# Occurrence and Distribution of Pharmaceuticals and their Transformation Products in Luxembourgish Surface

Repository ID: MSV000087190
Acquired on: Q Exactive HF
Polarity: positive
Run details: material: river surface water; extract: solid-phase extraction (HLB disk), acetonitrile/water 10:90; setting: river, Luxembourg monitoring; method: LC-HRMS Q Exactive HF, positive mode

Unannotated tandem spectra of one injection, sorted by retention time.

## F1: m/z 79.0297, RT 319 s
{"mz": [63.998, 62.990, 62.019, 61.011],
 "intensity": [100, 4, 8, 34]}

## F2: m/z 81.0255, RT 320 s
{"mz": [65.994, 64.986, 64.014, 63.007],
 "intensity": [100, 4, 8, 36]}

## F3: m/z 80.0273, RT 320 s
{"mz": [80.025, 65.001, 64.997, 63.998, 63.022, 63.018, 62.990, 62.014, 62.010, 53.039],
 "intensity": [100, 30, 24, 35, 5, 2, 1, 22, 8, 1]}

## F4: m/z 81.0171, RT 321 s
{"mz": [81.017, 65.994, 64.986, 64.014, 63.007],
 "intensity": [100, 60, 2, 5, 22]}

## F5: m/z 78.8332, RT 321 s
{"mz": [63.998, 62.990, 62.019, 61.011],
 "intensity": [100, 4, 9, 35]}

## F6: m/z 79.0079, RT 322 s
{"mz": [63.998, 62.990, 62.019, 61.011],
 "intensity": [100, 4, 9, 34]}

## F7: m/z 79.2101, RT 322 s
{"mz": [63.998, 62.990, 62.019, 61.011],
 "intensity": [100, 4, 8, 33]}

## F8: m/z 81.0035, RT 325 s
{"mz": [65.994, 64.986, 64.014, 63.007],
 "intensity": [100, 4, 9, 36]}

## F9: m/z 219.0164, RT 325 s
{"mz": [219.017, 173.029, 159.013, 144.998, 130.982],
 "intensity": [11, 3, 100, 28, 8]}

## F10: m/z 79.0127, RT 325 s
{"mz": [63.998, 62.990, 62.019, 61.011],
 "intensity": [100, 4, 9, 34]}

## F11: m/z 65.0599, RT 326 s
{"mz": [62.999, 58.613, 51.841, 51.169],
 "intensity": [96, 93, 77, 100]}

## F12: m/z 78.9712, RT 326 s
{"mz": [63.998, 62.990, 62.019, 61.011],
 "intensity": [100, 4, 8, 35]}
